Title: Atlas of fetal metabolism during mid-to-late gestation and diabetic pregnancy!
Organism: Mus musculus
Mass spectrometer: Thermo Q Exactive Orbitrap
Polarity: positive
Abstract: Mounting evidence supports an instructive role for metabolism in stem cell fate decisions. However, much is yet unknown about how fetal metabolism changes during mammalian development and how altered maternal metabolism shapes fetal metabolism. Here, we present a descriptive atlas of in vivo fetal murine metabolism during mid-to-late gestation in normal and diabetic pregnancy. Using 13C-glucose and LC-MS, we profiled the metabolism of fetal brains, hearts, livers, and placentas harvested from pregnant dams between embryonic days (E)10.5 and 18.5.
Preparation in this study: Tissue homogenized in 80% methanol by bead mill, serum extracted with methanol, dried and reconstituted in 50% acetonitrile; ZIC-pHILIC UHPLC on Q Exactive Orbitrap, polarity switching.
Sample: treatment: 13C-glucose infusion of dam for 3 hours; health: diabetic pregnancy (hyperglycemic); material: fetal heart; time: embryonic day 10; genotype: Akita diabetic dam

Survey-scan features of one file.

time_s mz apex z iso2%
14 212.0597 7.3e4 - -
14 234.0365 8.4e3 - -
14 104.0590 7.2e3 - -
17 421.1718 5.3e3 - -
17 299.1593 4.5e3 - -
21 319.1654 4.9e3 - -
24 212.1275 7.3e4 - -
28 212.0517 2.5e4 - -
28 331.1721 5.2e3 - -
31 212.1376 1.9e4 - -
31 212.0539 1.5e4 - -
34 212.0709 2.1e4 - -
38 239.1278 4.7e3 - -
38 203.9553 4.6e3 - -
41 212.0097 2.9e4 3 -
41 190.1162 4.6e3 - -
41 91.0545 4.6e3 - -
44 452.3928 4.5e3 - -
48 241.1440 5.9e3 - -
48 122.0963 4.7e3 - -
51 350.6106 7.1e3 - -
51 278.0832 5.0e3 - -
51 104.0671 4.6e3 - -
55 212.0649 2.0e4 - -
55 212.0741 1.8e4 - -
55 171.1038 6.0e3 - -
55 315.1496 5.1e3 - -
58 212.1353 1.9e4 - -
61 212.1776 3.3e4 - -
61 171.1850 1.1e4 - -
61 342.1687 5.3e3 - -
61 147.0801 5.2e3 - -
61 134.0808 4.6e3 - -
65 212.1251 4.1e4 - -
65 213.0636 5.7e3 - -
65 196.0162 5.4e3 - -
65 110.0601 5.3e3 - -
65 366.2092 5.2e3 - -
65 287.2207 5.0e3 - -
68 154.9898 1.0e4 - -
68 194.1534 7.1e3 - -
68 486.2793 5.4e3 - -
71 222.1117 5.4e3 - -
71 272.2574 5.4e3 - -
84 126.0790 2.8e5 - -
87 374.5774 3.5e5 - -
87 350.9047 3.2e5 - -
87 632.3923 2.7e5 - -
87 501.3210 2.7e5 - -
87 343.1976 2.5e5 - -
87 521.9905 2.4e5 - -
90 658.5077 3.4e5 - -
90 392.7682 3.2e5 - -
90 614.4451 2.9e5 - -
92 600.4665 3.5e5 - -
92 85.1716 3.4e5 - -
92 526.4303 3.3e5 - -
92 756.5515 3.3e5 - -
92 522.2473 3.2e5 - -
92 408.3673 3.1e5 - -
92 512.4134 2.6e5 - -
95 368.2630 3.5e5 - -
95 484.3469 3.3e5 - -
95 331.2468 3.2e5 - -
95 71.0852 3.2e5 - -
95 70.5689 2.8e5 - -
98 311.2204 3.5e5 - -
98 300.2523 3.1e5 - -
98 468.3880 3.0e5 - -
98 168.1378 2.5e5 - -
100 303.2158 3.3e5 - -
100 400.3410 3.1e5 - -
100 274.2002 3.0e5 - -
100 435.1829 2.9e5 - -
100 334.2495 2.9e5 - -
103 322.2214 3.5e5 - -
103 271.1894 3.4e5 - -
103 281.1011 3.4e5 - -
103 354.2264 3.1e5 - -
106 243.1584 3.5e5 - -
106 452.1897 3.5e5 - -
106 197.1531 3.5e5 - -
106 183.1488 3.4e5 - -
106 332.2783 3.3e5 - -
106 344.2418 3.1e5 - -
106 183.1375 3.1e5 - -
106 288.1796 3.0e5 - -
106 268.2266 2.9e5 - -
106 189.1117 2.7e5 - -
109 72.0715 3.5e5 - -
109 276.1799 2.7e5 - -
109 113.0961 2.5e5 - -
109 257.5186 2.2e5 - -
111 211.0960 3.1e5 - -
111 137.0958 2.8e5 - -
111 334.7284 2.6e5 - -
111 290.1588 2.3e5 - -
114 362.9855 3.5e5 - -
117 140.1066 3.0e5 - -
117 292.1744 3.0e5 - -
117 220.1537 2.1e5 - -
117 200.1276 2.1e5 - -
120 192.1842 3.3e5 - -
120 213.1122 3.3e5 - -
120 230.1384 3.0e5 - -
120 125.0959 2.7e5 - -
122 467.3827 3.3e5 - -
122 152.1066 2.2e5 - -
122 320.2552 1.8e5 - -
122 323.1089 1.4e5 - -
125 395.3620 3.0e5 - -
125 383.3255 2.6e5 - -
125 441.1505 1.9e5 - -
125 107.0856 1.6e5 - -
125 138.0910 1.4e5 - -
128 238.1276 2.1e5 - -
128 509.2774 1.8e5 - -
128 83.0851 1.4e5 - -
128 640.3413 1.4e5 - -
128 674.4155 1.4e5 - -
128 175.0961 1.3e5 - -
128 217.1064 1.1e5 - -
131 462.2968 3.2e5 - -
131 223.1533 2.9e5 - -
131 144.1016 2.7e5 - -
131 591.3617 2.0e5 - -
131 172.0964 1.8e5 - -
131 192.0685 1.7e5 - -
131 288.2337 1.6e5 - -
131 226.1278 1.5e5 - -
134 139.0750 1.9e5 - -
134 282.2233 1.7e5 - -
134 152.0702 1.4e5 - -
134 174.0546 1.3e5 - -
134 304.2472 1.3e5 - -
137 161.0705 2.2e5 - -
137 298.0958 2.2e5 - -
137 147.0549 1.8e5 - -
137 282.3270 1.5e5 - -
137 340.2948 1.3e5 - -
137 203.1384 1.1e5 - -
137 188.0993 9.9e4 - -
140 296.0980 1.6e5 - -
140 214.1544 1.3e5 - -
140 246.2291 9.3e4 - -
140 261.1261 8.3e4 - -
143 131.0701 2.3e5 - -
143 280.3185 2.1e5 - -
143 132.1017 1.3e5 - -
143 332.3298 1.3e5 - -
143 155.0811 7.0e4 - -
143 269.2103 6.8e4 - -
146 342.3102 1.0e5 - -
146 224.1486 9.1e4 - -
146 237.1327 8.7e4 - -
146 170.1413 6.3e4 - -
149 178.0606 8.2e4 - -
152 159.1124 1.4e5 - -
152 170.0923 1.2e5 - -
152 112.0758 8.4e4 - -
152 173.0807 6.1e4 - -
155 245.2661 3.4e5 - -
155 176.1277 3.0e5 - -
155 188.1561 8.1e4 - -
155 188.1359 7.1e4 - -
155 202.2104 6.7e4 - -
155 235.1172 4.6e4 - -
158 188.0914 2.1e5 - -
158 193.1067 1.6e5 - -
158 97.0399 1.4e5 - -
158 197.0569 1.2e5 - -
158 148.0964 9.8e4 - -
158 189.0654 6.7e4 - -
158 143.1257 6.7e4 - -
158 205.1541 6.5e4 - -
161 144.9818 2.3e5 - -
161 247.1727 2.1e5 - -
161 250.0925 1.5e5 - -
161 166.1070 1.5e5 - -
161 149.0805 6.7e4 - -
161 205.0602 5.6e4 - -
161 131.0894 4.7e4 - -
164 210.0792 7.7e4 - -
164 170.1096 6.1e4 - -
164 202.1702 4.9e4 - -
164 211.1129 4.3e4 - -
164 147.0760 4.1e4 - -
164 358.2324 4.0e4 - -
164 244.9968 3.7e4 - -
167 291.1903 2.6e5 - -
167 138.0546 1.8e5 - -
167 304.2987 1.7e5 1 -
167 262.0233 1.3e5 - -
167 146.9800 1.1e5 - -
167 213.0652 1.0e5 - -
167 219.1694 1.0e5 - -
167 189.1231 8.3e4 - -
167 272.1108 6.7e4 - -
167 188.0593 6.3e4 - -
167 170.0808 5.6e4 - -
167 154.0688 4.9e4 - -
167 389.5867 4.7e4 - -
167 640.3407 4.4e4 - -
167 191.0446 4.4e4 - -
167 160.1077 4.3e4 - -
170 252.1041 3.0e5 1 -
170 380.0856 1.3e5 - -
170 256.2991 7.6e4 - -
170 518.3377 6.4e4 - -
170 175.1154 6.3e4 - -
170 170.1247 5.6e4 - -
170 164.0450 4.5e4 - -
170 259.1146 3.8e4 - -
170 280.2371 3.3e4 - -
173 148.1328 1.6e5 - -
173 163.0498 1.2e5 - -
173 280.2787 1.2e5 - -
173 196.1175 1.2e5 - -
173 282.2944 5.8e4 - -
173 102.0916 4.9e4 - -
173 405.2216 4.4e4 - -
173 353.2648 4.3e4 - -
173 338.3406 3.5e4 - -
173 379.2464 3.4e4 - -
173 254.1590 3.0e4 - -
176 176.0913 1.4e5 - -
176 221.0147 8.5e4 - -
176 122.0236 8.0e4 - -
176 118.1226 7.3e4 - -
176 280.2948 4.8e4 - -
176 391.3235 4.7e4 - -
176 236.0440 4.7e4 - -
176 269.2103 3.7e4 - -
176 185.0263 3.2e4 - -
179 168.1015 9.0e4 - -
179 219.1334 6.9e4 - -
179 240.1013 6.4e4 - -
179 146.0266 4.7e4 - -
179 378.0701 4.5e4 - -
179 297.2416 4.4e4 - -
179 296.1846 3.9e4 - -
179 260.1598 3.8e4 - -
179 452.0865 3.2e4 - -
179 362.2888 3.2e4 - -
179 269.1597 3.2e4 - -
179 246.2291 2.8e4 - -
182 233.1570 3.1e5 - -
182 317.1484 1.9e5 - -
182 234.1604 1.8e5 - -
182 168.0651 9.4e4 - -
182 113.0346 5.8e4 - -
182 422.3460 4.6e4 - -
182 283.1030 4.0e4 - -
182 330.1687 3.5e4 - -
182 215.1636 3.1e4 - -
182 281.2491 2.9e4 - -
185 116.0706 1.5e5 - -
185 113.0598 6.9e4 - -
185 232.1170 5.3e4 - -
185 201.2037 4.2e4 - -
185 208.1176 4.0e4 - -
185 229.0814 3.5e4 - -
185 199.1688 3.3e4 - -
185 178.1070 3.2e4 - -
188 219.0178 2.4e5 - -
188 101.0599 2.1e5 - -
188 280.3884 5.5e4 - -
188 203.0910 3.7e4 - -
188 236.0719 3.5e4 - -
188 154.1070 2.7e4 - -
191 158.0808 9.1e4 - -
191 240.9997 4.9e4 - -
191 220.2049 4.8e4 - -
191 136.0503 4.7e4 - -
191 182.0809 3.5e4 - -
191 224.1850 3.1e4 - -
194 228.2680 1.2e5 - -
194 220.0825 8.2e4 - -
194 212.0835 6.8e4 - -
194 165.0754 5.6e4 - -
194 213.0937 4.4e4 - -
194 193.1432 3.6e4 - -
194 432.2364 3.3e4 - -
198 202.1069 3.5e5 - -
198 190.0494 1.4e5 - -
198 453.1861 9.2e4 - -
198 269.1001 5.4e4 - -
198 261.0278 4.6e4 - -
198 220.1317 3.4e4 - -
198 238.0927 3.1e4 - -
198 177.1117 3.0e4 - -
201 150.1121 2.7e5 - -
201 272.1167 7.9e4 - -
201 220.1285 6.9e4 - -
201 156.0288 5.8e4 - -
201 220.0314 5.2e4 - -
201 275.1414 3.9e4 - -
201 180.1014 3.9e4 - -
201 135.0302 3.4e4 - -
201 303.1985 2.5e4 - -
201 256.1748 2.4e4 - -
204 273.1199 1.0e5 1 -
204 246.1137 4.3e4 - -
204 220.1030 3.0e4 - -
204 220.1617 2.7e4 - -
204 285.1323 2.0e4 - -
207 140.0703 1.0e5 - -
207 212.0586 7.0e4 - -
207 220.1085 6.7e4 - -
207 203.1102 3.6e4 - -
207 235.1170 2.1e4 - -
207 98.0232 2.1e4 - -
207 268.0882 2.0e4 - -
207 288.1432 1.8e4 - -
207 242.1381 1.8e4 - -
210 97.0399 1.2e5 - -
210 461.2089 1.0e5 1 -
210 184.0965 9.7e4 - -
210 111.0554 8.8e4 - -
210 258.1077 8.8e4 - -
210 258.0730 8.3e4 - -
210 212.1263 6.6e4 - -
210 276.1797 5.7e4 - -
210 90.0553 4.5e4 - -
210 191.0484 3.5e4 - -
210 390.2222 3.0e4 - -
210 154.0440 2.8e4 - -
210 217.0815 2.7e4 - -
210 156.0651 2.6e4 - -
210 196.0964 1.7e4 - -
213 271.1127 1.8e5 - -
213 323.1801 1.6e5 - -
213 196.0634 1.3e5 - -
213 220.1535 8.8e4 - -
213 162.0658 5.3e4 - -
213 220.1267 5.1e4 - -
213 136.0551 4.1e4 - -
213 221.1149 3.9e4 - -
213 127.0154 3.7e4 - -
213 186.0756 3.3e4 - -
213 125.0596 3.2e4 - -
213 178.0528 3.0e4 - -
213 242.1572 3.0e4 - -
213 118.0499 2.4e4 - -
213 236.1121 2.4e4 - -
213 218.0450 1.9e4 - -
216 114.0550 1.3e5 - -
216 479.1904 1.3e5 1 -
216 136.0788 7.3e4 - -
216 168.0320 2.8e4 - -
216 173.0804 2.3e4 - -
216 259.1282 2.2e4 - -
220 182.1019 1.4e5 - -
220 156.0399 1.2e5 - -
220 167.0447 1.0e5 - -
220 258.1329 9.5e4 - -
220 355.1711 8.8e4 - -
220 347.1484 7.7e4 - -
220 180.0861 6.3e4 - -
220 205.1179 2.7e4 - -
220 316.1607 2.2e4 - -
223 162.0757 3.2e5 1 -
223 137.0586 1.3e5 - -
223 255.1434 6.1e4 - -
223 136.0669 4.8e4 - -
223 248.1691 4.8e4 - -
223 136.0658 3.5e4 - -
223 136.1038 3.4e4 - -
223 246.1441 3.2e4 - -
223 213.0516 2.9e4 - -
223 207.0391 2.4e4 - -
223 246.0966 1.9e4 - -
226 186.1120 3.0e5 - -
226 142.0859 2.5e5 - -
226 144.0652 2.0e5 - -
226 128.0705 1.9e5 - -
226 215.1385 1.3e5 - -
226 136.0446 6.6e4 - -
226 159.1206 4.7e4 - -
226 136.0809 4.7e4 - -
226 133.0686 4.2e4 - -
226 212.1763 3.2e4 - -
226 175.1073 2.8e4 - -
226 322.1016 2.3e4 - -
226 154.0719 2.1e4 - -
226 354.2838 1.7e4 - -
229 139.0499 2.4e5 - -
229 192.0684 6.2e4 - -
229 211.1171 4.2e4 - -
229 293.2577 3.6e4 - -
229 266.1379 3.3e4 - -
229 152.0372 3.1e4 - -
229 171.0759 2.7e4 - -
229 127.0500 2.6e4 - -
229 134.0720 2.1e4 - -
229 189.0865 2.1e4 - -
229 234.1694 2.1e4 - -
229 250.1278 1.8e4 - -
229 100.0395 1.7e4 - -
229 124.0968 1.7e4 - -
